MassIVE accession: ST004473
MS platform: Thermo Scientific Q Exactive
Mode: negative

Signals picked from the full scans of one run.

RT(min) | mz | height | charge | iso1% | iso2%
7.43 | 197.043 | 5.0e4 | - | - | -
7.44 | 125.900 | 4.9e4 | - | - | -
7.46 | 141.080 | 1.2e5 | - | - | -
7.46 | 130.051 | 4.9e4 | - | - | -
7.46 | 219.088 | 4.5e4 | - | - | -
7.46 | 141.071 | 3.8e5 | - | - | -
7.47 | 147.023 | 5.9e4 | - | - | -
7.47 | 121.072 | 4.9e4 | - | - | -
7.48 | 179.038 | 6.5e5 | - | - | -
7.48 | 223.020 | 6.0e5 | - | - | -
7.48 | 157.994 | 4.1e4 | - | - | -
7.49 | 154.942 | 6.7e4 | - | - | -
7.49 | 146.910 | 5.3e4 | - | - | -
7.50 | 229.145 | 1.6e5 | - | - | -
7.50 | 148.970 | 6.7e4 | - | - | -
7.50 | 125.900 | 4.5e4 | - | - | -
7.50 | 74.024 | 3.9e4 | - | - | -
7.51 | 140.963 | 3.7e5 | - | - | -
7.53 | 179.038 | 6.8e5 | - | - | -
7.53 | 140.952 | 1.2e5 | - | - | -
7.53 | 118.995 | 8.1e4 | - | - | -
7.53 | 224.024 | 4.4e4 | - | - | -
7.54 | 141.071 | 3.7e5 | - | - | -
7.54 | 119.076 | 9.2e4 | - | - | -
7.54 | 147.023 | 5.6e4 | - | - | -
7.55 | 141.069 | 2.9e5 | - | - | -
7.56 | 125.900 | 4.2e4 | - | - | -
7.58 | 140.963 | 3.9e5 | - | - | -
7.59 | 123.009 | 6.5e4 | - | - | -
7.59 | 219.007 | 5.6e4 | - | - | -
7.59 | 346.929 | 4.2e4 | - | - | -
7.60 | 134.047 | 3.4e5 | 1 | 6 | -
7.63 | 179.038 | 6.2e5 | - | - | -
7.63 | 143.021 | 2.5e5 | - | - | -
7.63 | 338.999 | 5.5e4 | - | - | -
7.63 | 248.973 | 5.1e4 | - | - | -
7.64 | 118.993 | 1.1e5 | - | - | -
7.64 | 154.940 | 6.9e4 | - | - | -
7.64 | 146.909 | 6.0e4 | - | - | -
7.64 | 216.902 | 4.8e4 | - | - | -
7.64 | 271.155 | 4.2e4 | - | - | -
7.66 | 121.072 | 5.0e4 | - | - | -
7.67 | 141.070 | 3.8e5 | 1 | 5 | -
7.67 | 141.081 | 1.2e5 | - | - | -
7.67 | 119.076 | 1.0e5 | - | - | -
7.67 | 299.006 | 2.0e5 | - | - | -
7.67 | 203.023 | 1.4e5 | - | - | -
7.67 | 147.023 | 5.7e4 | - | - | -
7.68 | 236.971 | 9.2e4 | - | - | -
7.69 | 234.976 | 2.2e5 | - | - | -
7.69 | 381.009 | 5.7e4 | - | - | -
7.69 | 202.026 | 1.1e5 | - | - | -
7.69 | 220.996 | 1.0e5 | - | - | -
7.71 | 141.071 | 3.5e5 | - | - | -
7.71 | 140.965 | 3.0e5 | - | - | -
7.71 | 135.045 | 1.5e5 | - | - | -
7.72 | 147.023 | 5.5e4 | - | - | -
7.72 | 112.015 | 4.3e4 | - | - | -
7.72 | 127.997 | 4.2e4 | - | - | -
7.72 | 128.045 | 3.8e4 | - | - | -
7.73 | 141.069 | 3.3e5 | - | - | -
7.73 | 140.952 | 1.0e5 | - | - | -
7.73 | 362.960 | 4.5e4 | - | - | -
7.73 | 256.996 | 1.5e5 | - | - | -
7.74 | 322.968 | 6.6e4 | - | - | -
7.74 | 132.868 | 4.5e4 | - | - | -
7.75 | 125.900 | 4.4e4 | - | - | -
7.75 | 202.987 | 4.8e4 | - | - | -
7.76 | 141.082 | 1.0e5 | - | - | -
7.76 | 292.923 | 3.9e4 | - | - | -
7.77 | 215.129 | 3.8e5 | - | - | -
7.77 | 141.069 | 3.2e5 | - | - | -
7.77 | 102.020 | 6.6e4 | - | - | -
7.78 | 77.015 | 3.9e4 | - | - | -
7.82 | 141.069 | 2.9e5 | - | - | -
7.82 | 216.132 | 5.2e4 | - | - | -
7.82 | 130.987 | 5.1e4 | - | - | -
7.83 | 279.233 | 9.0e4 | - | - | -
7.83 | 153.019 | 1.4e5 | - | - | -
7.83 | 167.066 | 8.5e4 | - | - | -
7.83 | 245.139 | 4.9e4 | - | - | -
7.83 | 175.996 | 4.1e4 | - | - | -
7.85 | 202.117 | 1.4e5 | - | - | -
7.85 | 128.035 | 3.9e5 | - | - | -
7.85 | 140.964 | 2.8e5 | - | - | -
7.85 | 283.082 | 4.3e4 | - | - | -
7.86 | 153.019 | 1.8e5 | - | - | -
7.86 | 257.140 | 8.7e4 | - | - | -
7.86 | 255.051 | 4.3e4 | - | - | -
7.87 | 125.900 | 4.3e4 | - | - | -
7.87 | 141.070 | 2.6e5 | - | - | -
7.87 | 243.051 | 1.6e5 | - | - | -
7.87 | 303.145 | 5.1e4 | - | - | -
7.88 | 215.093 | 4.1e5 | - | - | -
7.88 | 231.124 | 3.9e5 | - | - | -
7.88 | 229.072 | 3.3e5 | 1 | 12 | -
7.88 | 259.119 | 2.5e5 | - | - | -
7.88 | 259.082 | 2.0e5 | 1 | 15 | -
7.88 | 257.067 | 1.9e5 | - | - | -
7.88 | 287.114 | 1.8e5 | - | - | -
7.88 | 197.009 | 1.7e5 | - | - | -
7.88 | 125.024 | 1.4e5 | - | - | -
7.88 | 241.072 | 1.4e5 | - | - | -
7.88 | 207.030 | 1.4e5 | - | - | -
7.88 | 271.119 | 1.2e5 | - | - | -
7.88 | 273.135 | 1.2e5 | - | - | -
7.88 | 204.059 | 8.5e4 | - | - | -
7.88 | 141.056 | 8.4e4 | - | - | -
7.88 | 140.954 | 7.4e4 | - | - | -
7.88 | 287.077 | 6.6e4 | - | - | -
7.88 | 109.029 | 5.3e4 | - | - | -
7.88 | 313.130 | 5.3e4 | - | - | -
7.88 | 230.111 | 4.3e4 | - | - | -
7.88 | 299.077 | 4.3e4 | - | - | -
7.88 | 144.066 | 4.2e4 | - | - | -
7.88 | 217.108 | 6.4e5 | - | - | -
7.88 | 187.025 | 5.7e5 | 1 | 8 | -
7.88 | 201.077 | 5.2e5 | - | - | -
7.88 | 127.076 | 4.3e5 | - | - | -
7.88 | 187.061 | 4.2e5 | - | - | -
7.88 | 189.040 | 3.5e5 | - | - | -
7.88 | 215.056 | 3.5e5 | - | - | -
7.88 | 160.070 | 2.7e5 | - | - | -
7.88 | 213.041 | 2.6e5 | - | - | -
7.88 | 181.014 | 2.4e5 | - | - | -
7.88 | 221.046 | 2.2e5 | 1 | 14 | -
7.88 | 243.087 | 2.2e5 | - | - | -
7.88 | 199.098 | 2.1e5 | - | - | -
7.88 | 153.019 | 2.0e5 | - | - | -
7.88 | 231.051 | 1.6e5 | - | - | -
7.88 | 257.103 | 1.6e5 | - | - | -
7.88 | 271.082 | 1.6e5 | - | - | -
7.88 | 227.056 | 1.3e5 | - | - | -
7.88 | 285.098 | 1.1e5 | - | - | -
7.88 | 227.093 | 8.7e4 | - | - | -
7.88 | 169.051 | 7.1e4 | - | - | -
7.88 | 130.061 | 6.9e4 | - | - | -
7.88 | 205.072 | 6.8e4 | - | - | -
7.88 | 273.061 | 6.7e4 | - | - | -
7.88 | 163.040 | 4.7e4 | - | - | -
7.88 | 139.040 | 4.7e4 | - | - | -
7.88 | 259.046 | 4.3e4 | - | - | -
7.88 | 154.015 | 4.1e4 | - | - | -
7.88 | 130.978 | 3.9e4 | - | - | -
7.88 | 343.140 | 3.8e4 | - | - | -
7.89 | 173.045 | 7.6e5 | - | - | -
7.89 | 217.035 | 3.1e5 | 1 | 11 | -
7.89 | 301.129 | 1.1e5 | - | - | -
7.89 | 133.039 | 7.9e4 | - | - | -
7.89 | 81.034 | 5.3e4 | - | - | -
7.90 | 203.056 | 8.5e5 | - | - | -
7.90 | 99.045 | 6.4e5 | - | - | -
7.90 | 85.029 | 3.5e5 | - | - | -
7.90 | 111.009 | 2.6e5 | - | - | -
7.90 | 243.124 | 2.3e5 | - | - | -
7.90 | 199.061 | 1.7e5 | - | - | -
7.90 | 245.067 | 1.6e5 | - | - | -
7.90 | 111.045 | 7.0e4 | - | - | -
7.90 | 168.030 | 6.2e4 | - | - | -
7.90 | 237.092 | 6.2e4 | - | - | -
7.90 | 169.014 | 5.6e4 | - | - | -
7.90 | 106.041 | 2.7e5 | - | - | -
7.90 | 171.066 | 2.5e5 | - | - | -
7.90 | 189.077 | 2.5e5 | - | - | -
7.90 | 143.035 | 1.6e5 | - | - | -
7.90 | 141.069 | 1.5e5 | - | - | -
7.90 | 213.077 | 1.3e5 | - | - | -
7.90 | 125.061 | 9.1e4 | - | - | -
7.90 | 315.109 | 5.5e4 | - | - | -
7.90 | 183.066 | 5.0e4 | - | - | -
7.90 | 88.048 | 4.8e4 | - | - | -
7.90 | 211.025 | 3.8e4 | - | - | -
7.91 | 113.061 | 1.3e5 | - | - | -
7.91 | 118.994 | 9.4e4 | - | - | -
7.91 | 116.035 | 8.9e4 | - | - | -
7.91 | 275.077 | 7.5e4 | - | - | -
7.91 | 331.140 | 7.0e4 | - | - | -
7.91 | 174.049 | 7.0e4 | - | - | -
7.91 | 199.025 | 6.8e4 | - | - | -
7.91 | 274.101 | 6.1e4 | - | - | -
7.91 | 146.909 | 6.1e4 | - | - | -
7.91 | 329.161 | 4.1e4 | - | - | -
7.91 | 165.019 | 7.0e5 | - | - | -
7.91 | 129.019 | 4.6e5 | - | - | -
7.91 | 175.061 | 4.2e5 | - | - | -
7.91 | 157.051 | 4.2e5 | 1 | 9 | -
7.91 | 303.109 | 1.6e5 | - | - | -
7.91 | 97.066 | 1.1e5 | - | - | -
7.91 | 261.098 | 1.0e5 | - | - | -
7.91 | 185.046 | 9.1e4 | - | - | -
7.91 | 219.051 | 8.0e4 | - | - | -
7.91 | 233.103 | 7.2e4 | - | - | -
7.91 | 301.093 | 7.1e4 | - | - | -
7.91 | 161.112 | 6.3e4 | - | - | -
7.91 | 229.035 | 5.7e4 | - | - | -
7.91 | 114.936 | 4.5e4 | - | - | -
7.91 | 197.082 | 4.4e4 | - | - | -
7.91 | 153.056 | 4.3e4 | - | - | -
7.91 | 128.080 | 4.1e4 | - | - | -
7.91 | 260.122 | 4.0e4 | - | - | -
7.91 | 269.067 | 3.8e4 | - | - | -
7.92 | 217.072 | 4.1e5 | - | - | -
7.92 | 193.051 | 1.5e5 | - | - | -
7.92 | 203.093 | 1.4e5 | - | - | -
7.92 | 275.114 | 1.3e5 | - | - | -
7.92 | 232.091 | 7.5e4 | - | - | -
7.92 | 171.030 | 7.2e4 | - | - | -
7.92 | 111.082 | 6.9e4 | - | - | -
7.92 | 315.145 | 5.9e4 | - | - | -
7.92 | 294.083 | 5.4e4 | - | - | -
7.92 | 345.156 | 5.4e4 | - | - | -
7.92 | 202.080 | 5.3e4 | - | - | -
7.92 | 245.103 | 2.6e5 | 1 | 12 | -
7.92 | 90.971 | 1.3e5 | - | - | -
7.92 | 179.035 | 1.2e5 | - | - | -
7.92 | 155.035 | 6.0e4 | - | - | -
7.92 | 359.171 | 4.2e4 | - | - | -
7.92 | 188.065 | 3.9e4 | - | - | -
7.93 | 87.045 | 8.7e5 | - | - | -
7.93 | 185.082 | 1.7e5 | - | - | -
7.93 | 115.004 | 9.0e4 | - | - | -
7.93 | 289.093 | 8.7e4 | - | - | -
7.93 | 285.134 | 6.5e4 | - | - | -
7.93 | 299.114 | 5.3e4 | - | - | -
7.93 | 180.030 | 5.3e4 | - | - | -
7.93 | 195.064 | 4.1e4 | - | - | -
7.94 | 273.098 | 4.7e5 | - | - | -
7.94 | 229.108 | 3.2e5 | - | - | -
7.94 | 196.025 | 1.5e5 | - | - | -
7.94 | 155.108 | 9.5e4 | - | - | -
7.94 | 289.129 | 8.2e4 | - | - | -
7.94 | 216.096 | 5.7e4 | - | - | -
7.94 | 329.124 | 4.9e4 | - | - | -
7.94 | 181.048 | 4.1e4 | - | - | -
7.94 | 100.049 | 4.0e4 | - | - | -
7.94 | 125.900 | 3.8e4 | - | - | -
7.94 | 231.087 | 6.2e5 | - | - | -
7.94 | 140.963 | 2.3e5 | - | - | -
7.94 | 317.124 | 9.4e4 | - | - | -
7.94 | 269.103 | 5.6e4 | - | - | -
7.94 | 218.075 | 4.8e4 | - | - | -
7.95 | 255.088 | 1.6e5 | - | - | -
7.95 | 218.111 | 8.1e4 | - | - | -
7.95 | 94.951 | 5.7e4 | - | - | -
7.95 | 232.127 | 5.2e4 | - | - | -
7.95 | 139.077 | 4.2e4 | - | - | -
7.95 | 113.024 | 2.4e5 | - | - | -
7.95 | 247.119 | 1.1e5 | - | - | -
7.95 | 122.022 | 6.8e4 | - | - | -
7.95 | 287.150 | 4.9e4 | - | - | -
7.96 | 247.082 | 1.1e5 | - | - | -
7.96 | 224.041 | 6.2e4 | - | - | -
7.96 | 131.083 | 1.3e5 | - | - | -
7.96 | 233.067 | 9.7e4 | - | - | -
7.96 | 145.014 | 9.1e4 | - | - | -
7.96 | 166.023 | 6.6e4 | - | - | -
7.97 | 119.077 | 9.3e4 | - | - | -
7.97 | 161.110 | 7.1e4 | - | - | -
7.97 | 163.050 | 6.4e4 | - | - | -
7.97 | 175.025 | 1.2e5 | - | - | -
7.97 | 125.097 | 7.2e4 | - | - | -
7.97 | 147.022 | 5.8e4 | - | - | -
7.98 | 173.009 | 2.2e5 | - | - | -
7.98 | 117.929 | 5.3e4 | - | - | -
7.98 | 267.015 | 3.9e4 | - | - | -
7.99 | 106.041 | 4.5e5 | - | - | -
7.99 | 80.012 | 4.6e4 | - | - | -
7.99 | 126.996 | 3.9e4 | - | - | -
7.99 | 110.036 | 3.8e4 | - | - | -
7.99 | 130.988 | 9.8e4 | - | - | -
7.99 | 136.892 | 6.0e4 | - | - | -
8.00 | 116.929 | 4.1e5 | - | - | -
8.00 | 100.986 | 2.1e5 | - | - | -
8.00 | 118.994 | 8.5e4 | - | - | -
8.00 | 160.981 | 5.8e4 | - | - | -
8.00 | 194.906 | 1.5e5 | - | - | -
8.01 | 236.953 | 5.2e4 | - | - | -
8.01 | 134.895 | 1.7e5 | - | - | -
8.01 | 278.001 | 8.4e4 | - | - | -
8.02 | 147.023 | 5.3e4 | - | - | -
8.03 | 95.980 | 2.6e5 | - | - | -
8.03 | 144.975 | 1.3e5 | - | - | -
8.03 | 165.056 | 3.8e4 | - | - | -
8.04 | 76.970 | 2.7e5 | - | - | -
8.04 | 96.985 | 4.7e4 | - | - | -
8.04 | 235.954 | 2.3e5 | - | - | -
8.04 | 154.947 | 1.1e5 | - | - | -
8.05 | 101.981 | 1.9e5 | - | - | -
8.05 | 182.989 | 6.4e4 | - | - | -
8.05 | 141.070 | 2.4e5 | - | - | -
8.05 | 155.063 | 1.0e5 | - | - | -
8.05 | 273.917 | 6.8e4 | - | - | -
8.06 | 96.977 | 1.9e5 | - | - | -
8.06 | 292.923 | 4.7e4 | - | - | -
8.06 | 154.941 | 9.8e4 | - | - | -
8.06 | 94.952 | 7.9e4 | - | - | -
8.06 | 252.930 | 5.7e4 | - | - | -
8.07 | 146.909 | 5.3e4 | - | - | -
8.08 | 130.061 | 5.3e4 | - | - | -
8.08 | 179.038 | 8.7e5 | - | - | -
8.08 | 396.348 | 5.6e4 | - | - | -
8.09 | 173.957 | 4.8e4 | - | - | -
8.10 | 111.031 | 3.9e4 | - | - | -
8.11 | 140.954 | 7.5e4 | - | - | -
8.11 | 313.910 | 6.4e4 | - | - | -
8.12 | 254.961 | 5.3e4 | - | - | -
8.12 | 172.958 | 4.2e5 | - | - | -
8.12 | 267.091 | 5.2e4 | - | - | -
8.13 | 134.973 | 9.3e4 | - | - | -
8.15 | 130.061 | 4.8e4 | - | - | -
8.15 | 156.005 | 1.9e5 | - | - | -
8.15 | 155.065 | 8.3e4 | - | - | -
8.15 | 95.011 | 6.5e4 | - | - | -
8.17 | 232.979 | 1.1e5 | - | - | -
8.18 | 130.061 | 4.6e4 | - | - | -
8.20 | 103.004 | 8.4e5 | - | - | -
8.23 | 130.061 | 4.8e4 | - | - | -
8.23 | 146.910 | 4.0e4 | - | - | -
8.24 | 227.005 | 6.5e4 | - | - | -
8.24 | 180.042 | 5.8e4 | - | - | -
8.25 | 196.994 | 7.0e4 | - | - | -
8.26 | 154.940 | 9.9e4 | - | - | -
8.26 | 118.993 | 8.9e4 | - | - | -
8.27 | 140.963 | 2.5e5 | - | - | -
8.28 | 141.071 | 2.5e5 | - | - | -
8.29 | 119.077 | 8.2e4 | - | - | -
8.29 | 95.010 | 7.0e4 | - | - | -
8.30 | 154.947 | 9.4e4 | - | - | -
8.30 | 130.061 | 4.8e4 | - | - | -
8.32 | 140.954 | 7.3e4 | - | - | -
8.32 | 106.041 | 5.1e5 | - | - | -
8.32 | 91.030 | 5.8e4 | - | - | -
8.32 | 107.036 | 4.9e4 | - | - | -
8.33 | 200.023 | 4.4e4 | - | - | -
8.34 | 141.069 | 2.3e5 | - | - | -
8.34 | 130.061 | 5.3e4 | - | - | -
8.35 | 94.952 | 5.9e4 | - | - | -
8.35 | 121.014 | 4.8e4 | - | - | -
8.35 | 146.910 | 3.8e4 | - | - | -
8.36 | 141.071 | 2.6e5 | - | - | -
8.36 | 95.011 | 6.5e4 | - | - | -
8.38 | 201.020 | 4.4e4 | - | - | -
8.40 | 141.071 | 2.6e5 | - | - | -
8.40 | 119.077 | 8.6e4 | - | - | -
8.40 | 197.049 | 6.2e4 | - | - | -
8.42 | 154.940 | 9.4e4 | - | - | -
8.42 | 118.993 | 9.0e4 | - | - | -
8.42 | 140.954 | 8.0e4 | - | - | -
8.43 | 140.963 | 2.8e5 | - | - | -
8.44 | 154.947 | 8.2e4 | - | - | -
8.45 | 140.965 | 2.6e5 | - | - | -
8.46 | 155.063 | 8.9e4 | - | - | -
8.46 | 140.953 | 8.2e4 | - | - | -
8.46 | 141.070 | 2.8e5 | - | - | -
8.46 | 124.007 | 9.2e4 | - | - | -
8.46 | 95.010 | 5.8e4 | - | - | -
8.46 | 130.061 | 5.0e4 | - | - | -
8.47 | 147.023 | 4.0e4 | - | - | -
8.48 | 92.025 | 4.6e4 | - | - | -
8.48 | 107.036 | 4.4e4 | - | - | -
8.49 | 145.971 | 1.1e5 | - | - | -
8.49 | 141.081 | 8.6e4 | - | - | -
8.51 | 141.071 | 2.8e5 | - | - | -
8.51 | 155.063 | 9.3e4 | - | - | -
8.51 | 119.076 | 8.8e4 | - | - | -
8.51 | 130.061 | 5.0e4 | - | - | -
8.53 | 286.917 | 4.0e4 | - | - | -
8.54 | 140.963 | 2.9e5 | - | - | -
8.54 | 141.081 | 8.9e4 | - | - | -
8.56 | 140.952 | 8.9e4 | - | - | -
8.57 | 141.070 | 2.8e5 | - | - | -
8.57 | 155.063 | 8.6e4 | - | - | -
8.57 | 95.010 | 5.2e4 | - | - | -
8.57 | 130.060 | 4.7e4 | - | - | -
8.58 | 141.081 | 9.0e4 | - | - | -
8.59 | 141.071 | 2.6e5 | - | - | -
8.60 | 118.994 | 8.0e4 | - | - | -
8.60 | 154.941 | 7.7e4 | - | - | -
8.60 | 94.952 | 4.7e4 | - | - | -
8.61 | 141.070 | 2.8e5 | - | - | -
8.62 | 140.963 | 2.8e5 | - | - | -
8.63 | 130.061 | 4.9e4 | - | - | -
8.64 | 140.953 | 9.4e4 | - | - | -
8.64 | 119.076 | 8.7e4 | - | - | -
8.67 | 141.070 | 3.0e5 | - | - | -
8.67 | 147.023 | 4.0e4 | - | - | -
8.70 | 130.060 | 4.8e4 | - | - | -
8.71 | 106.041 | 3.6e5 | - | - | -
8.71 | 91.030 | 4.9e4 | - | - | -
8.72 | 352.946 | 6.9e4 | - | - | -
8.72 | 130.060 | 4.7e4 | - | - | -
8.72 | 118.970 | 3.9e4 | - | - | -
8.72 | 94.952 | 3.8e4 | - | - | -
8.74 | 119.077 | 8.9e4 | - | - | -
8.74 | 155.064 | 8.1e4 | - | - | -
8.74 | 95.010 | 4.7e4 | - | - | -
8.74 | 141.071 | 3.0e5 | - | - | -
8.74 | 141.080 | 9.0e4 | - | - | -
8.74 | 147.023 | 4.2e4 | - | - | -
8.74 | 121.072 | 4.2e4 | - | - | -
